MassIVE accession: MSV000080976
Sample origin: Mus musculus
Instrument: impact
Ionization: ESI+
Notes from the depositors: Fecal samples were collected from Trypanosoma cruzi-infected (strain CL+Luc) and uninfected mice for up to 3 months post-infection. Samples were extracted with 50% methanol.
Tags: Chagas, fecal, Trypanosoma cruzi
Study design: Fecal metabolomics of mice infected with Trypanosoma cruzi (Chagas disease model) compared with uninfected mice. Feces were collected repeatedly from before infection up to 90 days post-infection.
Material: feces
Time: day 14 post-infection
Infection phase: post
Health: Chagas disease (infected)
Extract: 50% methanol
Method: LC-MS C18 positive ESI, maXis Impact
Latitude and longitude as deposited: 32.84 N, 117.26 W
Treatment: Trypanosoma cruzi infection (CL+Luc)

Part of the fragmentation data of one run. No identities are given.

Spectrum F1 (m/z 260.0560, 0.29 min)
98.9798/49.4; 101.0139/27.2
110.9774/12.4; 119.0233/31.4
129.0067/63.9; 131.0212/19.2
140.0271/22.1; 143.0226/54.2
147.0175/100.0; 155.0243/23.4
158.9994/33.7; 159.0168/22.6
161.0324/38.3; 173.0326/38.2
177.0093/22.3; 185.0399/18.8
189.0121/11.7; 219.0235/19.9

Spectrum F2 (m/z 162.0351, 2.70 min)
77.0442/5.9; 89.0430/32.5
105.0595/5.7; 106.0688/7.4
116.0542/100.0; 117.0588/6.5
128.0268/11.2; 133.0563/8.6
133.9839/6.8; 134.0635/31.0
142.9888/6.0; 144.0170/5.2
144.0480/71.0; 145.0555/12.5
146.0658/8.0; 148.0100/5.7
148.0425/9.9

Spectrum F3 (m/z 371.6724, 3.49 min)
70.0699/22.9; 84.0492/17.4
86.1011/13.9; 110.0753/97.2
111.0586/18.7; 120.0839/25.6
121.0471/13.9; 127.0372/10.9
139.0523/12.2; 149.0142/12.1
153.0699/42.0; 154.0651/11.7
170.0966/21.8; 171.0255/23.4
177.0594/24.2; 181.0633/14.4
217.1354/100.0; 245.1302/22.8

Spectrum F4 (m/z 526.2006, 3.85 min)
86.1010/2.7; 136.0758/2.7
218.1053/6.3; 292.9052/2.9
352.0823/3.7; 526.1998/100.0

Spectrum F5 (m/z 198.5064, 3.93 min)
106.9937/14.6; 125.0101/23.6
140.9635/27.9; 145.9847/14.7
156.9780/58.2; 158.9727/64.3
163.9966/50.9; 164.0186/30.6
173.0018/95.0; 174.9850/70.1
176.0091/16.0; 176.9837/100.0
177.0142/48.2; 177.9927/20.8
186.9974/41.1; 191.0285/16.7
193.9747/42.8; 194.9944/33.3

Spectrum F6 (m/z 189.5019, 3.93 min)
125.0092/17.4; 154.9930/34.5
157.0460/13.9; 163.9967/66.9
164.0204/66.0; 165.0243/13.7
173.0011/99.7; 176.0146/19.3
177.0142/100.0

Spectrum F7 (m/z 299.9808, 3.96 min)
177.0148/42.7; 178.0148/4.8
189.9670/32.3; 193.9758/32.6
203.0296/7.9; 207.9767/58.9
225.9874/81.5; 226.9875/6.0
235.0018/100.0; 236.0045/15.5
236.9973/6.2; 243.9970/75.1
244.9997/6.9; 262.0093/4.7
281.0063/24.8; 282.0086/4.9
283.9740/7.6; 292.9768/4.8

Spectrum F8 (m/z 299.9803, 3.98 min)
86.9945/4.7; 177.0146/57.9
189.9659/36.8; 193.9744/29.5
196.0080/7.1; 203.0307/6.7
207.9767/60.1; 225.9868/70.2
226.9870/7.8; 235.0013/100.0
236.0051/15.7; 236.9966/11.1
243.9966/80.8; 245.0000/10.7
245.9966/5.4; 281.0056/23.4
283.0060/5.7; 283.9698/4.7

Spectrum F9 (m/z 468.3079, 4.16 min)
110.0753/49.6; 111.0771/6.4
120.0841/9.7; 139.0510/5.4
156.0800/100.0; 157.0872/8.3
166.0868/9.0; 285.1606/9.6
286.1788/6.0; 344.1750/48.3
345.1823/51.0; 346.1894/10.7
349.1668/5.8; 420.2989/6.4
465.2014/9.4; 466.1971/5.6
466.2919/8.0; 468.3043/71.7

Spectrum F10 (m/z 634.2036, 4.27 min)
345.1467/3.4; 518.2303/3.1
520.2696/5.4; 522.2470/6.0
534.2189/15.5; 535.2240/5.1
536.2360/100.0; 537.2398/39.9
538.2386/9.8; 552.2313/3.4
554.2461/8.1

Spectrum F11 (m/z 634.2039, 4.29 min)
518.2278/4.1; 520.2699/3.6
534.2213/10.3; 535.2256/3.5
536.2361/100.0; 537.2385/32.1
538.2393/8.2; 554.2468/9.6

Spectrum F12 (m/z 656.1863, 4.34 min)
337.2504/8.4; 500.2113/10.8
518.2235/17.9; 522.2509/9.2
524.2429/10.2; 534.2217/11.0
536.2333/72.5; 537.2375/36.3
538.2316/17.3; 542.2495/25.5
554.2418/11.1; 604.1998/8.3
613.2031/25.6; 613.7004/10.9
638.1749/46.2; 639.1765/15.3
654.1671/11.8; 656.1858/100.0

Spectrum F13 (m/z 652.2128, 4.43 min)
345.1513/9.1; 516.1857/11.9
517.1888/6.2; 518.2224/6.6
534.1983/15.4; 536.2349/100.0
537.2346/23.7; 538.2431/12.1
539.2299/6.6; 542.2536/8.7
552.2074/12.6; 554.2407/16.7
555.2325/5.9; 595.2142/7.1
613.2019/15.2; 613.7031/9.6
638.1722/20.5; 649.3072/7.3

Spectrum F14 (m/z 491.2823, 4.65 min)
159.1211/5.9; 247.0876/7.2
255.0969/5.5; 351.1855/9.2
367.1351/11.6; 368.1334/7.2
369.1877/6.5; 387.2033/6.6
419.2608/57.7; 420.2654/10.3
428.8560/6.5; 430.8490/4.9
489.3210/7.2; 491.2850/100.0

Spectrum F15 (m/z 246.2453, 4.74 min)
70.0696/4.7; 88.0800/12.5
106.0911/13.7; 228.2343/11.5
246.2461/100.0

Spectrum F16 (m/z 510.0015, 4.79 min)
355.2650/5.6; 356.2699/9.9
374.2771/4.6; 411.2486/14.0
412.2538/4.0; 413.2672/100.0
414.2712/30.2; 429.2605/3.5
431.2775/8.8

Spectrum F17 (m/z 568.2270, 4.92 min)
393.2081/20.5; 411.2217/68.4
412.2245/37.8; 429.2301/50.0
430.2341/32.8; 447.2423/57.4
448.2487/16.2; 465.2485/18.1
469.2990/17.0; 471.3083/71.8
472.3174/17.7; 509.1888/45.1
527.2004/100.0; 528.1996/25.4
545.2103/87.3; 546.2181/28.9
551.2389/16.1; 553.2518/44.8

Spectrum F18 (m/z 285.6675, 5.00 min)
81.0746/12.1; 95.0902/13.1
105.0744/17.7; 107.0894/12.8
145.1049/13.4; 159.1198/20.7
187.1085/12.0; 197.1110/21.6
200.1174/14.8; 203.1042/15.6
206.1174/53.3; 215.1222/77.3
224.1269/100.0; 233.1328/47.4
242.1393/11.7; 251.1425/12.1
269.1091/12.6; 271.1213/15.4

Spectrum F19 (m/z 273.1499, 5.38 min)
70.0708/45.4; 88.0807/46.4
102.0951/57.1; 106.0924/59.7
107.0902/72.5; 169.1025/43.9
212.2369/38.8; 224.1308/41.3
234.9531/100.0; 256.2620/55.1

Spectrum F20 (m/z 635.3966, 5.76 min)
536.2365/4.1; 563.3759/17.8
564.3813/4.8; 565.3737/1.0
635.3986/100.0

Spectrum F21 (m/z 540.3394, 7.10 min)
131.0746/9.0; 419.2339/5.2
540.3408/100.0

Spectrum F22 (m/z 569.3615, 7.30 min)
117.0955/6.6; 142.9422/4.8
165.0955/4.5; 175.1352/4.0
569.3606/100.0

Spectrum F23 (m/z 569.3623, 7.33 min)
533.3443/4.5; 533.8627/4.1
569.3630/100.0

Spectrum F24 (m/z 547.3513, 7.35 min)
175.1380/4.5; 433.2397/3.6
505.3204/6.2; 518.3388/6.5
523.3277/4.5; 547.3463/100.0

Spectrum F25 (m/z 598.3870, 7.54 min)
117.0967/5.1; 175.1385/9.1
562.3810/4.2; 598.3798/100.0

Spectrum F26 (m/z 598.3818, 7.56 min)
117.0934/3.4; 598.3807/100.0

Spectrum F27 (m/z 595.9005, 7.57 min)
361.1884/100.0; 419.2247/84.3

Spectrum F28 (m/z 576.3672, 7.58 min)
575.4138/13.9; 576.3675/100.0
576.8667/75.0

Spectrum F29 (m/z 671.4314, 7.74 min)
449.2412/5.1; 671.4276/100.0

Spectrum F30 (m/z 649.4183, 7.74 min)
157.1077/3.8; 175.1360/4.7
649.4167/100.0

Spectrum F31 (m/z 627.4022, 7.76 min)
108.0942/3.2; 117.0943/4.2
627.4037/100.0

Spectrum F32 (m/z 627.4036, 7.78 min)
117.0953/6.1; 175.1346/3.2
419.2327/3.7; 477.2716/3.4
598.3876/4.8; 627.4018/100.0

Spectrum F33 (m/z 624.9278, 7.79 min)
103.0443/8.9; 165.0851/8.2
175.1360/12.1; 233.1763/8.5
419.2193/8.7; 598.3958/12.3
622.0284/100.0; 623.0317/25.0

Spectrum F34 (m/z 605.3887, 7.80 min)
165.0960/3.9; 471.3489/4.0
605.3893/100.0

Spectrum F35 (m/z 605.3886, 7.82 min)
117.0948/4.3; 165.0950/7.6
603.4048/7.7; 605.3891/100.0

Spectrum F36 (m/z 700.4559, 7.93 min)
175.1369/6.1; 700.4517/100.0

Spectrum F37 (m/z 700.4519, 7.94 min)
117.0951/12.4; 700.4480/100.0

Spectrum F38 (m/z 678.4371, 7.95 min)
405.2084/3.9; 678.4355/100.0

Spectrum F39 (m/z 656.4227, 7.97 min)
175.1402/3.7; 186.1293/4.6
593.3483/3.9; 656.4208/100.0

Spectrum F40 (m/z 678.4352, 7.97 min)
117.0946/5.7; 157.1031/7.5
175.1376/10.2; 233.1789/5.2
637.3935/4.6; 649.4323/5.0
678.4366/100.0

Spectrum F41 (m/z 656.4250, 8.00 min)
175.1339/8.7; 233.1793/5.2
313.2032/4.4; 593.3547/5.5
656.4224/100.0

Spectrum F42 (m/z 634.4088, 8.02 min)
175.1346/6.4; 634.4058/100.0

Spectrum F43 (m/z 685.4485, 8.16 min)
233.1768/4.6; 419.2319/4.3
535.3098/4.7; 593.3569/5.3
685.4483/100.0

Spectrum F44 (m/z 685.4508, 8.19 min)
117.0949/8.5; 175.1370/7.1
186.1303/6.0; 685.4432/100.0

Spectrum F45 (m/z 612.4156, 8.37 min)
447.2907/4.2; 612.4164/100.0

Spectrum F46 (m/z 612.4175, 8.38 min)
175.1373/4.7; 331.2167/5.2
612.4179/100.0

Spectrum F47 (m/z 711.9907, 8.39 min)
87.0491/100.0; 396.0931/90.0

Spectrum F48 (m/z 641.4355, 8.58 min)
87.0461/4.6; 99.0835/3.5
117.0952/6.9; 175.1330/5.7
233.1763/4.8; 313.2023/3.8
389.2501/3.3; 641.4370/100.0

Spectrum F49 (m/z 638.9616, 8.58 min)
117.0947/100.0; 175.1362/99.1
389.2538/43.1; 635.4112/56.0
635.7508/47.6; 636.0766/74.7
637.4124/52.0

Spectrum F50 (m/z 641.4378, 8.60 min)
117.0957/9.0; 175.1360/4.4
389.2483/7.0; 447.2944/4.1
563.3752/7.0; 611.0687/3.9
641.4351/100.0

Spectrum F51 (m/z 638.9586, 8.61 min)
117.0937/60.7; 175.1336/52.1
332.0982/26.8; 389.2475/29.4
447.3019/34.8; 635.4069/40.9
635.7491/100.0; 636.0885/56.5
636.4116/35.8

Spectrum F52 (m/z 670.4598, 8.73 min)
99.0844/3.5; 175.1349/8.3
233.1795/4.7; 389.2597/3.9
487.3124/3.6; 670.4559/100.0

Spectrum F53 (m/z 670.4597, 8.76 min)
117.0951/7.7; 175.1359/5.1
447.2939/5.2; 505.3276/2.8
563.3677/3.5; 670.4558/100.0

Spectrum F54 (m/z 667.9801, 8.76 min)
87.0481/39.4; 117.0949/100.0
175.1356/99.0; 186.1279/49.3
233.1805/49.8; 389.2491/94.6
505.3352/52.2

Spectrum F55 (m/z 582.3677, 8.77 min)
87.0474/12.6; 559.3628/10.4
559.8679/6.7; 582.3673/100.0

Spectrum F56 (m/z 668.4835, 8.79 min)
87.0486/38.6; 117.0949/100.0
157.1057/45.9; 175.1354/60.3
233.1768/34.0; 389.2578/32.8
505.3420/39.0; 563.3821/32.8
621.4179/40.9; 665.0920/30.1

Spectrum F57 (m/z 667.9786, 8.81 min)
115.0791/61.8; 117.0960/100.0
157.1252/50.7; 175.1359/47.5
389.2444/38.6; 447.2894/52.5
505.3319/39.3; 563.3801/27.5
621.4167/30.0; 664.4237/65.0
665.4326/31.4

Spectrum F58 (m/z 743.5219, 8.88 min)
87.0490/52.0; 117.0952/100.0
157.1264/37.0; 175.1358/62.8
186.1278/42.7; 233.1771/44.7
371.2362/35.4; 389.2551/68.5
409.2671/55.9; 447.2877/66.1
467.3116/88.3; 505.3376/61.3
554.3667/34.8; 563.3724/58.9
621.4120/39.0; 679.4584/56.8
737.5094/55.9; 738.5002/50.8

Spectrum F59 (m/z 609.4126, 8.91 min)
87.0478/100.0; 117.0937/40.1
606.3831/31.2

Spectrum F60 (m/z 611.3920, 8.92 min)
87.0480/25.1; 203.1294/6.7
588.3826/5.5; 588.9019/7.0
589.4024/4.2; 611.3909/100.0

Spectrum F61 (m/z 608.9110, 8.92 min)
87.0482/100.0; 117.0940/40.1
588.3885/24.0; 588.8819/21.4
605.3869/37.5; 605.7151/39.2
606.0630/29.9

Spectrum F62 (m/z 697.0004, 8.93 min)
117.0954/100.0; 175.1362/52.2
186.1304/30.1; 233.1781/56.7
447.2894/59.9; 547.3453/31.8
563.3720/28.7

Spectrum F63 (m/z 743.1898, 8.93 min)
87.0492/44.8; 108.0894/51.8
157.1252/59.8; 175.1369/63.3
186.1267/59.8; 233.1761/76.2
380.2455/44.8; 389.2556/82.2
390.2634/50.0; 409.2673/74.8
447.2930/100.0; 467.3071/54.2
496.3278/75.5; 505.3315/73.8
563.3726/73.1; 621.4202/79.0
679.4622/69.9; 737.4908/68.9

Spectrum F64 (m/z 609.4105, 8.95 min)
87.0490/100.0; 203.1282/46.2
588.3859/35.7; 589.3890/28.6
591.3876/24.6; 606.0591/49.5

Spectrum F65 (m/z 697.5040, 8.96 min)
99.0834/36.9; 115.0801/45.4
117.0946/93.9; 175.1350/100.0
186.1302/42.7; 233.1751/44.6
331.2091/39.6; 354.0813/37.7
389.2545/41.9; 447.2960/76.2
505.3324/48.5; 563.3685/35.4
621.4286/46.9; 679.4650/37.7
694.7720/36.9; 695.9733/39.6

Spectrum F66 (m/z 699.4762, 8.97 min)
87.0509/2.8; 117.0935/6.9
157.1261/2.8; 175.1346/4.9
186.1275/2.9; 233.1745/6.5
313.1990/3.7; 389.2531/5.0
447.2896/2.9; 505.3362/3.8
621.4207/4.9; 679.4543/4.9
694.4358/2.2; 696.2213/3.8
696.4655/5.9; 696.7168/3.4
699.4777/100.0

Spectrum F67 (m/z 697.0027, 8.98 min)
99.0852/41.3; 115.0795/51.4
117.0939/100.0; 157.1238/40.9
175.1370/96.5; 184.8929/31.3
233.1777/76.5; 234.1786/31.7
331.2108/29.7; 389.2534/45.6
391.2303/31.7; 447.3007/49.8
563.3961/34.0; 621.4328/36.3
679.4618/48.3; 695.4437/31.7

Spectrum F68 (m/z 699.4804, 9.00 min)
117.0960/5.8; 157.1236/4.3
175.1361/5.4; 371.2479/2.7
389.2510/7.8; 447.2896/4.4
505.3349/4.5; 563.3742/5.0
593.3628/2.6; 621.4069/5.8
644.7589/2.9; 679.4561/6.2
695.9664/5.4; 696.2302/5.1
696.4704/6.0; 696.7225/3.6
699.4792/100.0

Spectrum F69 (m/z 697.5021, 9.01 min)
87.0502/36.9; 115.0783/59.6
117.0949/100.0; 157.1261/46.3
175.1336/46.3; 233.1751/65.7
371.2384/27.5; 389.2496/56.6
447.2939/46.9; 505.3318/37.5
562.3718/26.5; 621.4133/37.2
693.4597/32.0; 693.7832/37.2
695.9753/58.9

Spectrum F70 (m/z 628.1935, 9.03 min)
223.0663/62.4; 224.0663/8.0
225.0476/23.1; 267.0000/10.0
281.0530/12.5; 282.0544/6.7
285.0121/29.5; 286.0122/9.5
297.0839/7.9; 299.0616/50.2
300.0619/9.9; 301.0605/8.7
355.0708/100.0; 356.0710/39.8
357.0690/16.3; 359.0306/28.5
371.1024/28.1; 429.0843/8.0

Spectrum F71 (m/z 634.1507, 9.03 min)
73.0533/6.7; 175.1335/7.0
224.0679/11.5; 225.0526/12.9
283.0480/6.1; 285.0096/9.1
286.0089/5.5; 287.0037/7.5
356.0675/9.7; 357.0745/17.3
358.0688/19.7; 360.0361/5.8
361.0225/7.2; 630.7495/22.5
631.0811/7.4; 631.4156/8.8
632.4320/7.6; 634.1520/100.0

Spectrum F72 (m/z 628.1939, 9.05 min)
73.0539/12.2; 167.0590/13.3
223.0667/70.4; 224.0653/11.4
225.0464/31.5; 267.0016/11.5
281.0535/14.9; 285.0104/47.7
286.0109/11.5; 299.0631/64.1
300.0644/21.4; 355.0703/100.0
356.0713/37.4; 357.0695/27.1
359.0289/28.1; 371.1007/23.2
372.1073/10.0; 429.0889/13.7

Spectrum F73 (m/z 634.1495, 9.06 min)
87.0501/14.1; 175.1368/9.8
203.1323/8.8; 223.0646/17.2
224.0698/11.8; 226.0425/10.7
233.1799/10.5; 301.0664/14.8
355.0702/15.3; 356.0711/13.4
357.0657/20.9; 358.0714/17.4
359.0670/8.5; 439.2820/9.8
630.7542/18.0; 631.4135/13.0
632.4093/11.3; 634.1513/100.0

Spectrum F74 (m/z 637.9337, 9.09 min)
87.0490/96.1; 99.0846/23.3
115.0779/13.0; 117.0938/51.8
145.0875/17.4; 175.1361/19.9
203.1327/23.0; 381.2318/12.9
402.2675/13.2; 417.2444/15.6
438.2889/16.6; 617.4056/28.8
617.9057/18.3; 621.4188/18.0
635.1512/100.0; 635.4033/20.3
636.1519/53.1; 637.9313/26.2
